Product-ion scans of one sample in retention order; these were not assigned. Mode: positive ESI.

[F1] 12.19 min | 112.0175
[78.998,174] / [88.004,502] / [89.001,264] / [97.008,999] / [98.007,777] / [98.998,127] / [100.001,122] / [100.014,148] / [102.009,211] / [106.011,391] / [109.019,878] / [110.016,264]

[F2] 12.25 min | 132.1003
[86.096,789] / [97.008,79] / [101.012,113] / [109.020,104] / [111.020,366] / [115.961,140] / [120.020,97] / [121.962,82] / [132.100,999]

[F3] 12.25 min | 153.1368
[121.023,49] / [124.086,60] / [153.135,999]

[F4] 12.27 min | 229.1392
[145.953,258] / [163.962,173] / [165.963,122] / [168.954,68] / [183.195,68] / [186.980,61] / [188.087,78] / [211.124,146] / [213.117,99] / [229.140,999]

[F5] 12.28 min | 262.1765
[80.949,257] / [82.946,218] / [134.996,326] / [137.059,316] / [173.096,178] / [183.114,208] / [188.027,168] / [206.119,415] / [230.889,148] / [235.105,198] / [237.994,316] / [238.879,178] / [262.179,999]

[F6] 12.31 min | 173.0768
[80.947,97] / [173.077,999]

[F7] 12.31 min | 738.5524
[87.045,13] / [125.000,14] / [138.054,18] / [163.113,14] / [164.008,28] / [173.095,20] / [175.146,13] / [184.038,24] / [184.071,40] / [185.987,13] / [198.975,15] / [280.266,15] / [290.094,19] / [344.957,16] / [353.813,16] / [419.273,18] / [459.197,17] / [595.493,14] / [598.471,18] / [612.538,17] / [616.456,20] / [689.281,14] / [714.807,22] / [717.023,20] / [722.380,16] / [735.465,27] / [736.462,34] / [738.552,999]

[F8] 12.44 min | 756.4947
[87.041,87] / [101.071,32] / [184.072,386] / [185.070,38] / [203.128,44] / [216.917,32] / [277.214,35] / [309.173,40] / [339.295,33] / [340.291,32] / [341.191,43] / [357.186,39] / [378.960,34] / [451.277,43] / [612.796,35] / [617.528,35] / [646.427,32] / [681.960,34] / [683.446,37] / [709.467,37] / [734.523,35] / [735.379,38] / [753.500,45] / [753.905,39] / [753.975,52] / [754.018,194] / [754.510,150] / [756.496,999]

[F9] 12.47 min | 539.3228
[80.048,227] / [94.072,267] / [135.115,307] / [190.902,356] / [200.841,257] / [219.877,237] / [221.234,346] / [253.027,237] / [282.273,594] / [283.260,218] / [302.898,218] / [366.158,257] / [400.183,237] / [420.355,257] / [441.217,366] / [442.224,297] / [445.272,366] / [469.801,218] / [477.293,257] / [489.681,524] / [497.271,752] / [499.258,307] / [500.298,237] / [524.325,227] / [536.501,247] / [537.334,999] / [537.516,277] / [537.551,227]

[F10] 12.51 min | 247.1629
[80.948,51] / [82.943,45] / [119.966,102] / [124.087,999] / [125.088,70] / [138.984,51] / [148.081,61] / [162.038,83] / [166.121,70] / [185.081,89] / [187.109,89] / [188.930,105] / [201.013,77] / [202.153,54] / [206.142,86] / [232.873,77] / [235.898,102] / [247.167,428]

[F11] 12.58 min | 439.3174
[109.101,64] / [156.105,56] / [161.092,88] / [166.972,58] / [173.020,422] / [184.074,77] / [191.067,50] / [192.034,50] / [199.180,53] / [203.021,61] / [205.197,56] / [239.238,48] / [282.834,93] / [283.256,50] / [294.052,77] / [306.893,112] / [328.811,69] / [331.187,114] / [336.159,42] / [354.199,69] / [361.018,64] / [363.959,58] / [395.312,53] / [396.230,80] / [437.000,56] / [437.181,72] / [437.309,56] / [439.316,999]

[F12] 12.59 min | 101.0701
[98.005,40] / [101.070,999]

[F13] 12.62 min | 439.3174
[80.947,49] / [81.954,42] / [127.038,51] / [147.078,36] / [173.018,232] / [173.164,27] / [173.213,24] / [179.008,47] / [203.014,34] / [211.099,43] / [232.927,27] / [269.134,27] / [273.232,29] / [285.811,51] / [287.980,51] / [288.774,36] / [312.311,40] / [321.235,25] / [329.826,43] / [352.198,58] / [358.237,58] / [431.806,54] / [436.261,36] / [437.168,31] / [437.224,42] / [439.318,999]

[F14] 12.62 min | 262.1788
[101.073,101] / [126.054,115] / [160.094,152] / [163.055,55] / [163.100,97] / [169.085,110] / [179.107,106] / [189.096,129] / [206.096,55] / [210.877,78] / [233.894,87] / [237.910,110] / [238.878,110] / [247.158,97] / [262.176,999]

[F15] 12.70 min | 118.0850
[76.934,105] / [118.085,999]

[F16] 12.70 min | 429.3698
[81.071,77] / [119.083,70] / [133.063,72] / [137.056,129] / [159.112,77] / [159.985,77] / [165.090,166] / [177.088,174] / [179.107,142] / [189.128,119] / [190.127,65] / [193.113,72] / [199.022,62] / [205.118,184] / [212.015,67] / [219.137,127] / [226.950,85] / [245.186,65] / [275.199,65] / [295.887,80] / [303.226,89] / [319.243,77] / [348.084,70] / [387.370,65] / [427.255,85] / [427.299,144] / [427.355,85] / [429.366,999]

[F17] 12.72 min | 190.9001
[82.946,707] / [107.057,487] / [111.055,585] / [178.899,487] / [190.899,999]

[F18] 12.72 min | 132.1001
[86.096,484] / [107.012,95] / [110.014,132] / [111.017,242] / [121.965,95] / [122.974,83] / [132.101,999]

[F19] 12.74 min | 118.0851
[76.932,159] / [118.085,999]

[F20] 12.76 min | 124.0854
[83.059,12] / [124.085,999]

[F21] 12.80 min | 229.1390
[118.965,71] / [119.064,74] / [119.974,45] / [123.117,77] / [126.120,39] / [129.969,90] / [142.992,55] / [162.065,74] / [184.884,116] / [188.121,90] / [189.003,45] / [193.870,39] / [205.002,77] / [205.984,64] / [210.086,42] / [229.141,999]

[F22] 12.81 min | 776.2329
[149.045,144] / [167.053,155] / [207.032,81] / [223.064,555] / [224.063,82] / [225.041,311] / [266.997,138] / [281.050,236] / [285.004,268] / [297.076,160] / [299.060,700] / [300.061,123] / [355.067,999] / [356.069,353] / [357.065,268] / [359.028,358] / [360.030,113] / [371.100,930] / [372.100,393] / [373.102,242] / [389.114,83] / [429.088,315] / [431.091,110] / [445.118,435] / [446.115,236] / [503.107,186] / [519.141,85] / [776.231,186]

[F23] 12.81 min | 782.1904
[184.071,206] / [223.063,95] / [224.061,116] / [266.997,89] / [287.005,143] / [297.083,115] / [299.070,216] / [300.056,188] / [355.069,215] / [356.069,306] / [357.061,193] / [360.017,89] / [371.096,205] / [372.102,371] / [373.096,297] / [374.098,277] / [392.122,75] / [430.081,82] / [446.076,77] / [446.118,109] / [447.121,122] / [448.117,199] / [743.194,76] / [779.207,76] / [779.243,85] / [779.521,112] / [780.236,89] / [782.187,999]

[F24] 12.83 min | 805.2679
[87.045,462] / [117.088,168] / [117.956,185] / [184.076,489] / [200.124,206] / [206.128,152] / [233.173,234] / [258.167,168] / [267.176,163] / [291.712,179] / [298.944,158] / [345.210,152] / [371.100,293] / [409.771,158] / [418.299,212] / [462.270,168] / [471.258,168] / [592.405,168] / [596.182,163] / [641.555,217] / [784.209,239] / [789.024,174] / [801.560,190] / [801.897,168] / [802.932,174] / [803.238,799] / [803.571,999] / [805.270,744]

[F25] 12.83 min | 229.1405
[119.975,57] / [157.974,50] / [184.865,118] / [184.887,129] / [186.978,59] / [189.104,54] / [190.904,57] / [200.144,54] / [204.094,57] / [204.989,70] / [211.125,36] / [213.104,61] / [229.140,999]

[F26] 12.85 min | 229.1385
[121.973,57] / [124.084,45] / [130.979,60] / [145.951,118] / [159.969,48] / [163.960,238] / [184.882,169] / [186.973,75] / [212.228,91] / [229.138,999]

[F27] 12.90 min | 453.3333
[151.000,9] / [167.095,13] / [184.066,14] / [186.989,8] / [187.034,380] / [188.032,15] / [218.908,12] / [267.132,10] / [288.945,11] / [293.924,8] / [323.131,8] / [350.825,9] / [382.771,8] / [393.176,8] / [406.842,11] / [408.669,12] / [409.770,12] / [436.289,9] / [440.317,12] / [450.203,9] / [450.324,10] / [450.384,10] / [451.320,8] / [453.330,999]

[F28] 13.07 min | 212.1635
[98.920,121] / [130.086,999] / [151.060,106] / [197.103,116]

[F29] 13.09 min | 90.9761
[83.998,539] / [88.005,507] / [90.978,999]

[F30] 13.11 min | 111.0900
[79.997,228] / [80.996,252] / [83.996,291] / [84.986,268] / [88.004,928] / [97.008,614] / [100.011,212] / [106.010,346] / [107.011,220] / [111.090,999]

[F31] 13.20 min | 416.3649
[80.948,130] / [82.943,64] / [137.007,49] / [150.072,116] / [151.049,53] / [151.074,248] / [153.080,34] / [164.079,56] / [165.090,45] / [177.094,51] / [184.882,36] / [185.892,34] / [189.102,90] / [205.126,45] / [224.897,39] / [249.860,41] / [350.807,49] / [355.875,39] / [369.363,60] / [393.992,41] / [395.073,34] / [398.349,34] / [414.184,39] / [414.283,45] / [416.364,999]

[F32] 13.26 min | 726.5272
[107.089,44] / [119.085,767] / [120.088,69] / [135.084,93] / [136.046,40] / [164.004,49] / [257.163,45] / [313.283,45] / [339.232,47] / [390.279,61] / [413.325,129] / [547.397,83] / [561.529,47] / [583.503,67] / [587.501,45] / [602.514,45] / [681.474,364] / [682.476,166] / [683.488,44] / [685.430,136] / [699.989,47] / [718.759,43] / [722.982,49] / [723.476,99] / [724.012,49] / [724.523,450] / [724.742,93] / [726.528,999]

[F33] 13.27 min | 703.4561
[155.104,30] / [184.072,78] / [197.113,38] / [211.086,31] / [225.046,37] / [264.167,36] / [299.064,37] / [339.202,29] / [339.289,219] / [340.291,52] / [341.295,52] / [359.025,29] / [359.210,38] / [364.255,171] / [380.255,33] / [486.299,29] / [486.925,35] / [560.517,29] / [561.493,84] / [561.524,140] / [562.532,37] / [683.493,35] / [699.494,38] / [700.478,57] / [700.530,61] / [700.613,41] / [701.505,49] / [703.448,999]

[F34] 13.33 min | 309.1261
[82.944,112] / [163.099,81] / [294.076,103] / [307.130,108] / [309.130,999]

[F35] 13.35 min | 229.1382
[119.977,114] / [145.954,132] / [148.087,146] / [159.965,100] / [182.971,89] / [204.999,103] / [206.994,78] / [229.139,999]

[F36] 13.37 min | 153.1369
[113.107,78] / [115.964,68] / [138.114,107] / [140.024,68] / [153.137,999]

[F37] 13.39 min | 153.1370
[110.090,92] / [133.925,55] / [135.098,75] / [153.137,999]

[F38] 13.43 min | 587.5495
[184.070,13] / [189.010,19] / [207.099,13] / [239.133,16] / [265.034,18] / [280.127,12] / [281.109,27] / [293.100,13] / [294.101,27] / [295.112,13] / [308.122,32] / [331.297,12] / [378.203,15] / [405.662,14] / [420.247,15] / [454.376,15] / [461.456,14] / [462.300,19] / [496.818,13] / [571.242,14] / [575.444,21] / [576.419,15] / [576.454,17] / [583.321,14] / [584.385,15] / [585.373,17] / [585.487,30] / [587.547,999]

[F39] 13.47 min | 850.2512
[137.107,69] / [167.051,176] / [223.064,176] / [225.041,288] / [227.035,84] / [266.996,118] / [281.048,145] / [285.012,241] / [299.063,331] / [300.068,120] / [355.071,999] / [356.067,255] / [357.066,174] / [359.033,149] / [361.036,102] / [364.193,74] / [371.102,439] / [372.107,143] / [373.097,161] / [429.090,262] / [445.121,353] / [446.121,78] / [448.126,155] / [504.103,72] / [577.123,110] / [817.210,104] / [847.584,88] / [850.251,343]

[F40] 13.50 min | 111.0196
[78.999,226] / [88.005,246] / [97.008,999] / [98.007,178] / [100.010,137] / [106.014,390] / [109.016,185]

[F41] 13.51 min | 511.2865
[107.963,43] / [137.056,36] / [142.938,999] / [144.943,65] / [150.135,49] / [181.192,57] / [191.064,41] / [199.175,45] / [209.107,45] / [216.923,93] / [226.952,47] / [229.142,47] / [254.245,41] / [282.278,124] / [287.069,43] / [307.098,49] / [339.285,69] / [341.157,63] / [342.768,43] / [444.969,39] / [447.958,41] / [458.897,41] / [463.752,39] / [467.850,41] / [508.580,45] / [509.253,113] / [509.500,97] / [511.287,308]

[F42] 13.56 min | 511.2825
[83.086,40] / [109.063,35] / [139.142,27] / [142.938,999] / [144.934,40] / [160.947,125] / [162.897,44] / [175.955,40] / [177.005,53] / [226.945,30] / [235.129,21] / [255.229,49] / [262.857,40] / [312.986,27] / [343.833,52] / [379.784,24] / [388.823,30] / [398.139,36] / [400.740,27] / [451.276,21] / [509.535,27] / [511.286,485]

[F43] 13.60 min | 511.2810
[80.947,41] / [109.100,47] / [137.061,40] / [142.937,999] / [144.933,79] / [158.066,40] / [159.110,38] / [186.147,45] / [216.883,40] / [216.914,34] / [219.173,43] / [275.011,47] / [307.113,34] / [368.012,40] / [376.319,29] / [379.028,38] / [445.347,63] / [449.958,50] / [469.327,25] / [473.987,60] / [478.303,23] / [481.350,61] / [511.282,514]

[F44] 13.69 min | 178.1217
[133.973,103] / [135.093,90] / [135.929,202] / [151.123,73] / [171.947,52] / [178.118,999]

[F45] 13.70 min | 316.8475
[80.949,999] / [82.946,502] / [84.104,210] / [90.975,844] / [107.961,214] / [132.981,114] / [148.932,470] / [175.005,110] / [176.061,141] / [181.098,110] / [184.881,251] / [190.023,110] / [190.902,182] / [197.121,105] / [202.803,110] / [217.104,150] / [234.928,123] / [242.285,164] / [246.953,132] / [256.120,114] / [269.860,182] / [271.177,123] / [276.899,173] / [283.276,114] / [297.191,123] / [311.989,141] / [314.168,119] / [315.184,178]

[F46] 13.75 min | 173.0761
[130.064,166] / [133.933,71] / [151.912,78] / [173.077,999]

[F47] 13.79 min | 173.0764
[87.043,103] / [100.112,81] / [130.061,117] / [151.981,60] / [155.116,81] / [173.078,999]

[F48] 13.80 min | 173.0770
[87.043,124] / [130.056,99] / [173.078,999]

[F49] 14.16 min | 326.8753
[90.913,95] / [90.975,999] / [92.981,65] / [118.965,88] / [121.100,92] / [158.943,65] / [158.964,355] / [191.898,84] / [200.861,92] / [202.099,65] / [230.870,156] / [233.898,65] / [242.132,69] / [243.873,99] / [251.913,76] / [253.910,61] / [261.893,378] / [262.777,76] / [271.044,57] / [279.905,114] / [325.205,76]

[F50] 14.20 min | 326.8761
[90.976,999] / [91.979,70] / [124.089,78] / [158.964,321] / [190.900,70] / [191.921,122] / [220.863,61] / [228.897,70] / [230.928,113] / [238.099,91] / [245.883,130] / [261.894,256] / [267.056,139] / [279.893,117] / [286.992,221] / [287.868,48] / [300.896,87] / [325.175,139]

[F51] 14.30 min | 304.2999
[80.950,84] / [91.055,374] / [101.069,122] / [123.087,113] / [136.110,147] / [147.010,80] / [190.018,143] / [212.236,306] / [236.979,101] / [238.910,189] / [245.108,97] / [260.887,118] / [261.890,160] / [278.272,55] / [302.095,84] / [302.310,172] / [304.296,999]

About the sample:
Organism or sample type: Mus musculus
Acquired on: maXis
Preparation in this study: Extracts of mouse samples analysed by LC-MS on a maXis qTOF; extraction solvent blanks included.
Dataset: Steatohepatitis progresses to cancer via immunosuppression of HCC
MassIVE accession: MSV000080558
